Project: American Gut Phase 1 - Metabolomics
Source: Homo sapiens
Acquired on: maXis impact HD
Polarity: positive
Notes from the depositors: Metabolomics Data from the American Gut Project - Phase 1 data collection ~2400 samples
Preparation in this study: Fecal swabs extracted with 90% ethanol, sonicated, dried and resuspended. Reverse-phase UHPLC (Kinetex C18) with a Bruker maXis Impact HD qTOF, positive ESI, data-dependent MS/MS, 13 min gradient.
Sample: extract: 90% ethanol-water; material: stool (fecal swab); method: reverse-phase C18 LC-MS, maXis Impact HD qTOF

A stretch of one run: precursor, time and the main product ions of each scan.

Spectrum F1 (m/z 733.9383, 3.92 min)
	87.044:0.115
	89.061:0.309
	133.085:0.468
	193.042:0.152
	596.327:0.131
	603.181:0.118
	722.939:0.257
	723.454:0.178
	725.424:0.188
	725.915:0.241
	726.416:0.115
	731.472:0.809
	731.950:0.160
	733.940:1.000

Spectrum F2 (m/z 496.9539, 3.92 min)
	89.058:0.569
	133.085:1.000
	144.077:0.633
	166.090:0.900
	177.113:0.405
	188.103:0.354
	196.082:0.235
	199.094:0.225
	221.138:0.373
	396.325:0.415
	397.321:0.225
	414.339:0.228
	415.338:0.238
	494.290:0.527

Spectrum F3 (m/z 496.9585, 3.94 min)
	80.055:0.125
	89.059:1.000
	124.080:0.327
	133.085:0.623
	144.078:0.213
	146.092:0.174
	155.093:0.102
	166.089:0.156
	177.111:0.709
	188.104:0.210
	199.126:0.187
	221.139:0.299
	232.131:0.114
	243.153:0.122

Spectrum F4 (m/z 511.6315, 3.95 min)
	89.059:0.647
	102.068:0.170
	133.084:1.000
	134.087:0.196
	144.079:0.331
	155.101:0.270
	166.089:0.392
	177.112:0.869
	188.103:0.355
	199.126:0.261
	215.130:0.272
	221.141:0.242
	287.176:0.211
	414.300:0.523

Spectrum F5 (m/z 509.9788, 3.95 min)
	87.041:0.151
	89.060:0.721
	133.086:1.000
	134.087:0.261
	144.078:0.297
	155.098:0.184
	166.092:0.166
	177.110:0.561
	188.104:0.192
	199.127:0.339
	221.137:0.442
	232.124:0.137
	309.178:0.154
	414.296:0.251

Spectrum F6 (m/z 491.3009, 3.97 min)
	89.059:1.000
	102.067:0.144
	111.073:0.187
	124.079:0.401
	131.051:0.137
	133.084:0.736
	155.099:0.530
	169.065:0.354
	177.112:0.541
	201.092:0.144
	221.137:0.251
	229.085:0.275
	265.170:0.152
	314.175:0.348

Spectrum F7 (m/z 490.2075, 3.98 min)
	87.042:0.104
	89.060:0.169
	112.074:0.234
	133.085:0.250
	155.100:0.164
	169.065:0.340
	170.069:0.111
	197.059:0.146
	221.152:0.169
	229.085:0.785
	230.091:0.345
	314.174:0.759
	315.179:0.407
	490.208:1.000

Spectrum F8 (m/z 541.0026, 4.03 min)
	89.060:1.000
	103.037:0.174
	124.081:0.204
	133.086:0.846
	146.091:0.217
	177.114:0.491
	188.104:0.335
	190.124:0.202
	199.127:0.324
	215.126:0.202
	221.140:0.370
	286.029:0.174
	484.250:0.209
	538.280:0.248

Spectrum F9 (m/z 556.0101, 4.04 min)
	80.053:0.155
	89.058:0.628
	102.068:0.171
	133.086:1.000
	155.097:0.196
	166.093:0.253
	177.111:0.608
	199.125:0.271
	221.135:0.253
	232.131:0.212
	243.152:0.253
	265.169:0.171
	500.220:0.151
	554.246:0.802

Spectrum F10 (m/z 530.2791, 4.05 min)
	149.132:0.066
	199.147:0.064
	201.163:0.077
	215.179:0.105
	227.180:0.065
	309.255:0.308
	319.246:0.083
	337.256:0.127
	339.267:0.065
	355.267:0.214
	414.303:0.313
	415.303:0.077
	430.294:1.000
	431.297:0.266

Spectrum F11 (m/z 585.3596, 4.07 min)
	89.058:1.000
	102.068:0.300
	124.080:0.129
	133.084:0.735
	146.092:0.247
	166.091:0.140
	177.110:0.363
	188.104:0.171
	199.124:0.180
	215.124:0.140
	221.139:0.398
	243.151:0.138
	488.279:0.455
	489.258:0.206

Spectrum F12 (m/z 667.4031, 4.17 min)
	87.045:0.153
	89.058:0.427
	102.072:0.140
	133.085:1.000
	155.097:0.277
	168.113:0.277
	175.093:0.166
	177.111:0.570
	199.127:0.189
	232.134:0.205
	243.151:0.319
	254.132:0.137
	265.162:0.303
	664.848:0.147

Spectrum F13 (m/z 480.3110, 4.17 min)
	146.092:0.120
	155.098:0.133
	161.096:0.079
	243.297:0.088
	295.151:0.103
	325.128:0.085
	377.142:0.085
	382.346:1.000
	383.348:0.416
	401.195:0.074
	441.204:0.083
	464.280:0.197
	465.287:0.090
	478.322:0.088

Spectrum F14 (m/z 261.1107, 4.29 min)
	100.074:0.082
	137.132:0.064
	139.076:0.055
	141.124:0.059
	154.933:0.059
	180.112:0.055
	180.916:0.039
	197.122:0.048
	203.066:0.057
	219.087:0.052
	261.109:1.000

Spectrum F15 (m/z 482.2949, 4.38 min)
	126.024:0.230
	133.084:0.110
	147.112:0.147
	149.842:0.141
	175.146:0.123
	199.043:0.104
	216.185:0.138
	302.131:0.104
	327.041:0.104
	339.259:0.110
	339.279:0.144
	393.183:0.104
	464.281:1.000
	466.292:0.114

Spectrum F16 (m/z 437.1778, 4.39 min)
	136.100:0.033
	175.113:0.054
	209.145:0.034
	221.117:0.032
	235.139:0.124
	247.126:0.033
	299.131:0.081
	317.132:0.062
	336.256:0.032
	354.214:0.054
	377.155:0.161
	378.163:0.043
	420.250:0.037
	437.182:1.000

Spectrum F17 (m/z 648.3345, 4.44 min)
	89.061:0.163
	115.116:0.071
	211.147:0.102
	391.141:0.102
	399.330:0.081
	445.228:0.071
	472.308:0.467
	473.300:0.171
	475.336:0.113
	514.317:0.079
	539.257:0.071
	634.953:0.075
	646.268:0.075
	648.341:1.000

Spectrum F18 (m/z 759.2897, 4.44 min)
	89.058:0.177
	133.084:0.128
	238.112:0.080
	244.978:0.078
	279.115:0.170
	297.123:0.506
	298.122:0.145
	474.167:0.174
	583.259:0.269
	584.263:0.143
	741.276:0.275
	742.278:0.118
	746.449:0.111
	759.293:1.000

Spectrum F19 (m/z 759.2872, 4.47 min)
	133.086:0.087
	237.099:0.146
	271.105:0.072
	297.125:0.455
	298.123:0.071
	339.121:0.069
	390.176:0.066
	465.223:0.064
	473.159:0.176
	523.238:0.126
	583.263:0.213
	625.270:0.066
	741.286:0.194
	759.289:1.000

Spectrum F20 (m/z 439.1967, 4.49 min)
	99.117:0.071
	100.966:0.088
	132.087:0.083
	181.109:0.069
	183.122:0.100
	194.083:0.071
	245.143:0.076
	311.103:0.069
	393.077:0.069
	393.227:0.104
	416.690:0.074
	420.157:0.114
	437.175:0.097
	439.193:1.000

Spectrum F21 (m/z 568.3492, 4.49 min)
	89.060:0.809
	124.079:0.283
	133.085:1.000
	146.092:0.448
	155.099:0.255
	166.089:0.369
	177.113:0.846
	188.101:0.297
	221.138:0.313
	232.129:0.276
	254.141:0.215
	339.268:0.273
	356.298:0.318
	392.326:0.304

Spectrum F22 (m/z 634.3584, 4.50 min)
	87.041:0.117
	124.080:0.166
	146.094:0.168
	204.038:0.095
	204.086:0.212
	221.141:0.099
	243.154:0.135
	361.204:0.086
	454.277:0.097
	472.280:0.108
	569.665:0.084
	615.366:0.097
	626.896:0.084
	634.356:1.000

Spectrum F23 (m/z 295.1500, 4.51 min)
	93.072:0.048
	111.115:0.037
	147.108:0.038
	153.125:0.075
	169.125:0.044
	227.080:0.038
	227.183:0.039
	232.138:0.035
	235.129:0.101
	237.108:0.039
	238.074:0.042
	292.237:0.035
	293.194:0.048
	295.153:1.000

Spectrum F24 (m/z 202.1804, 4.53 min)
	174.160:0.124
	174.183:0.345
	184.169:0.252
	184.206:0.037
	202.181:1.000

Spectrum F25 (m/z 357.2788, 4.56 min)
	109.100:0.142
	121.103:0.104
	135.115:0.146
	147.114:0.127
	155.146:0.100
	165.088:0.113
	215.179:0.119
	221.154:0.115
	235.136:0.104
	247.167:0.104
	321.258:0.148
	334.674:0.115
	355.250:0.129
	357.280:1.000

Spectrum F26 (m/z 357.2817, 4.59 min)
	81.068:0.775
	83.084:0.713
	121.102:0.925
	131.085:0.800
	135.114:0.650
	149.131:1.000
	167.104:0.737
	215.188:0.725
	241.193:0.488
	247.173:0.800
	283.173:0.538
	301.216:0.613
	319.200:0.550
	355.250:0.475

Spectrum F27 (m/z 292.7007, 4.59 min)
	85.027:0.558
	96.087:0.154
	134.016:0.231
	171.118:0.327
	174.130:0.433
	182.108:0.202
	197.141:0.289
	221.147:0.183
	226.037:0.183
	227.182:1.000
	262.946:0.327

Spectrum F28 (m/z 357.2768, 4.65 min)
	119.086:0.100
	135.115:0.231
	153.094:0.144
	167.104:0.142
	189.166:0.175
	195.131:0.135
	201.159:0.098
	216.188:0.087
	243.207:0.123
	249.185:0.102
	331.954:0.081
	339.271:0.263
	355.240:0.171
	357.279:1.000

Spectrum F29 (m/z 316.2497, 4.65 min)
	85.028:0.366
	128.129:0.078
	137.091:0.088
	149.130:0.100
	181.980:0.122
	182.184:0.084
	184.083:0.084
	195.138:0.103
	243.129:0.081
	250.256:0.200
	257.171:0.150
	283.194:0.109
	287.143:0.091
	316.247:1.000

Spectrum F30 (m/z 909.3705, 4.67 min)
	83.921:0.110
	181.140:0.092
	189.131:0.084
	245.131:0.071
	246.931:0.094
	337.297:0.074
	413.030:0.089
	470.112:0.069
	601.309:0.071
	622.056:0.084
	667.412:0.087
	905.208:0.077
	905.422:0.138
	909.366:1.000

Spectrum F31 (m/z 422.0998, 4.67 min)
	230.037:0.126
	232.035:0.051
	258.034:0.454
	259.039:0.072
	260.028:0.083
	286.028:1.000
	288.027:0.373
	318.049:0.189
	319.055:0.127
	320.051:0.077
	346.083:0.109
	376.060:0.093
	379.072:0.051
	422.102:0.600

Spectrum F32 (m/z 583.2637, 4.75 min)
	89.062:0.217
	99.045:0.241
	199.016:0.222
	210.115:0.217
	225.098:0.237
	239.123:0.182
	283.150:0.177
	297.123:1.000
	298.125:0.251
	300.152:0.187
	313.120:0.182
	385.087:0.192
	524.261:0.182
	553.195:0.197

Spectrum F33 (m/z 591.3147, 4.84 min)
	81.035:0.050
	149.066:0.043
	149.133:0.060
	161.132:0.063
	184.145:0.055
	217.029:0.048
	357.289:0.050
	411.205:0.056
	415.286:0.248
	416.294:0.083
	512.281:0.060
	577.815:0.061
	589.302:0.100
	591.318:1.000

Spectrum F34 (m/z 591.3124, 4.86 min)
	141.017:0.039
	199.022:0.073
	217.035:0.040
	219.173:0.038
	271.103:0.037
	294.158:0.037
	297.130:0.046
	415.283:0.242
	416.286:0.069
	491.767:0.037
	529.745:0.037
	539.088:0.038
	589.307:0.047
	591.316:1.000

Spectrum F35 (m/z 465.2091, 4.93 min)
	120.080:0.084
	147.119:0.177
	203.140:0.079
	206.051:0.079
	207.131:0.091
	225.123:0.100
	242.098:0.086
	335.133:0.079
	397.055:0.079
	405.189:0.162
	412.300:0.079
	414.304:0.100
	463.251:0.091
	465.207:1.000

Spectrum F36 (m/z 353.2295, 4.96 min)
	123.077:0.072
	177.100:0.076
	185.028:0.069
	188.042:0.056
	223.169:0.067
	251.058:0.053
	258.934:0.076
	272.131:0.076
	280.065:0.053
	319.244:0.058
	329.172:0.102
	331.304:0.056
	351.219:0.107
	353.231:1.000

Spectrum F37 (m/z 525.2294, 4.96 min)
	85.028:0.085
	161.135:0.111
	222.174:0.085
	253.211:0.111
	276.159:0.106
	291.211:0.088
	299.138:0.083
	405.186:0.153
	465.204:0.095
	489.332:0.083
	522.331:0.083
	523.214:0.090
	523.322:0.101
	525.234:1.000

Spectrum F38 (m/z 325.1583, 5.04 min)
	87.045:0.104
	95.084:0.117
	137.090:0.117
	147.121:0.100
	220.024:0.104
	238.115:0.136
	245.162:0.104
	265.141:0.246
	277.312:0.142
	283.080:0.104
	307.256:0.100
	317.177:0.123
	323.188:0.136
	325.162:1.000

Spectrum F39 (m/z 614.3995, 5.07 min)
	141.018:0.135
	185.131:0.082
	253.197:0.133
	255.211:0.097
	365.319:0.968
	366.323:0.232
	383.330:1.000
	384.333:0.321
	401.342:0.395
	541.352:0.085
	559.365:0.519
	560.373:0.158
	577.379:0.182
	578.373:0.098

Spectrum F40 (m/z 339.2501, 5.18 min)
	167.011:0.088
	197.132:0.098
	231.993:0.122
	240.976:0.085
	252.041:0.088
	277.144:0.122
	282.170:0.094
	299.166:0.156
	300.174:0.088
	317.055:0.101
	317.176:0.183
	319.242:0.088
	337.166:0.314
	339.253:1.000

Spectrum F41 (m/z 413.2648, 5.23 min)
	93.066:0.077
	99.084:0.083
	103.044:0.106
	111.998:0.080
	119.083:0.071
	214.133:0.103
	269.181:0.089
	291.150:0.189
	313.365:0.091
	345.125:0.077
	351.178:0.074
	377.414:0.074
	411.196:0.657
	413.268:1.000

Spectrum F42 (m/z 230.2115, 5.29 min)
	184.211:0.066
	188.114:0.027
	202.218:0.154
	204.207:0.025
	204.879:0.029
	212.199:0.149
	212.991:0.020
	213.208:0.039
	230.212:1.000

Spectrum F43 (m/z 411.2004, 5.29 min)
	107.085:0.063
	119.088:0.090
	149.129:0.126
	150.132:0.096
	233.172:0.065
	289.175:0.094
	291.159:0.142
	292.173:0.074
	349.194:0.079
	351.180:0.247
	405.167:0.083
	406.173:0.079
	409.219:0.283
	411.200:1.000

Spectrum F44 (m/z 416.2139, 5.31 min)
	119.085:1.000
	120.088:0.145
	135.077:0.160
	147.062:0.030

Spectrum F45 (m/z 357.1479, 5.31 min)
	85.026:0.079
	122.074:0.041
	156.911:0.064
	177.167:0.059
	193.127:0.060
	201.093:0.045
	277.008:0.071
	300.136:0.045
	314.175:0.041
	332.198:0.104
	341.259:0.041
	343.259:0.043
	355.258:0.098
	357.146:1.000

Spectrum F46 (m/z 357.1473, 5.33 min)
	98.979:0.099
	125.067:0.097
	167.110:0.091
	189.042:0.097
	201.160:0.102
	211.119:0.091
	213.164:0.134
	258.996:0.088
	288.172:0.085
	321.253:0.091
	331.220:0.099
	332.197:0.102
	341.252:0.139
	357.145:1.000

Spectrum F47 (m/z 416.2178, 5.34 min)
	91.053:0.052
	103.051:0.113
	104.045:0.065
	115.054:0.069
	119.086:1.000
	120.089:0.102
	130.059:0.067
	134.043:0.069
	135.079:0.128
	153.062:0.097
	167.018:0.056
	221.154:0.067
	359.170:0.074
	391.143:0.145

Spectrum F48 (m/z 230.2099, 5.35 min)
	158.186:0.076
	160.874:0.132
	202.217:0.496
	203.213:0.148
	212.204:0.100
	212.230:0.136
	214.153:0.080
	230.211:1.000

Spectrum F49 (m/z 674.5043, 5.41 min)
	103.074:0.170
	117.090:0.475
	175.130:0.131
	233.167:0.124
	247.158:0.174
	287.170:0.166
	357.148:0.309
	357.273:0.182
	359.145:0.205
	444.368:0.131
	499.339:0.174
	657.479:0.224
	671.448:0.143
	674.514:1.000

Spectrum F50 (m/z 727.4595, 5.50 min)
	335.223:0.079
	357.280:0.073
	359.285:0.037
	415.232:0.038
	415.283:1.000
	416.286:0.268
	417.279:0.034
	433.292:0.184
	434.297:0.092
	435.294:0.032
	456.322:0.033
	675.432:0.032
	725.342:0.088

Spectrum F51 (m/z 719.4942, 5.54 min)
	121.099:0.144
	147.118:0.160
	211.148:0.102
	225.164:0.210
	283.210:0.160
	339.257:0.168
	357.276:1.000
	358.280:0.130
	371.197:0.110
	463.255:0.133
	597.342:0.102
	643.306:0.119
	645.306:0.221
	656.226:0.102

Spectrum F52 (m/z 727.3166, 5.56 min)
	225.163:0.174
	226.169:0.085
	285.184:0.107
	405.151:0.063
	415.286:0.230
	416.283:0.065
	427.203:0.063
	665.327:0.082
	667.302:0.279
	669.315:0.066
	685.373:0.068
	690.666:0.061
	725.330:0.366
	727.319:1.000

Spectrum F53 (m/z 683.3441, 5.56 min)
	235.059:0.101
	299.879:0.101
	338.106:0.114
	357.149:1.000
	358.156:0.186
	369.280:0.114
	371.161:0.801
	372.161:0.397
	375.155:0.218
	443.244:0.094
	521.290:0.098
	638.891:0.104
	680.928:0.150
	681.327:0.150

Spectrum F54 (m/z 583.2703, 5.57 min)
	92.057:0.129
	115.056:0.082
	121.098:0.097
	201.164:0.127
	299.142:0.274
	339.298:0.107
	394.753:0.097
	403.207:0.209
	461.242:0.197
	463.227:0.393
	521.276:0.092
	523.235:0.119
	581.291:0.702
	583.274:1.000

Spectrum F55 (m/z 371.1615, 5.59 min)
	85.028:0.095
	141.002:0.111
	156.106:0.133
	169.157:0.082
	171.014:0.114
	217.095:0.082
	245.114:0.098
	271.937:0.104
	309.160:0.092
	324.841:0.085
	324.923:0.142
	347.108:0.101
	369.274:0.193
	371.159:1.000

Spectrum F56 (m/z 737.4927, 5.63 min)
	120.092:0.054
	163.145:0.046
	281.228:0.049
	287.217:0.056
	410.118:0.061
	419.180:0.056
	423.168:0.044
	439.199:0.049
	596.322:0.049
	654.066:0.049
	658.310:0.054
	734.005:0.046
	735.933:0.050
	737.501:1.000

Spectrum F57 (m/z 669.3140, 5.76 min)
	157.100:0.116
	159.114:0.114
	187.151:0.134
	199.131:0.134
	227.178:0.109
	253.193:0.127
	344.214:0.116
	369.198:0.124
	547.290:0.127
	550.268:0.119
	607.303:0.284
	609.284:0.289
	667.326:0.979
	669.307:1.000

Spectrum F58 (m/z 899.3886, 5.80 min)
	193.099:0.087
	281.119:0.104
	322.967:0.084
	337.221:0.161
	397.241:0.087
	480.250:0.107
	779.367:0.092
	838.413:0.097
	839.367:0.228
	840.367:0.218
	841.365:0.104
	896.447:0.102
	897.407:0.467
	899.391:1.000

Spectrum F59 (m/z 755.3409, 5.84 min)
	89.058:0.093
	133.083:0.109
	133.102:0.087
	148.119:0.089
	157.105:0.098
	201.126:0.089
	575.299:0.084
	635.308:0.144
	636.317:0.116
	693.350:0.144
	695.326:0.194
	696.328:0.095
	753.364:0.236
	755.349:1.000

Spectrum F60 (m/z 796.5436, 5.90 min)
	177.111:0.072
	384.726:0.048
	385.121:0.057
	385.864:0.051
	386.194:0.046
	426.310:0.055
	437.259:0.051
	481.265:0.048
	617.380:0.046
	624.803:0.063
	712.397:0.051
	735.155:0.052
	793.596:0.051
	796.547:1.000
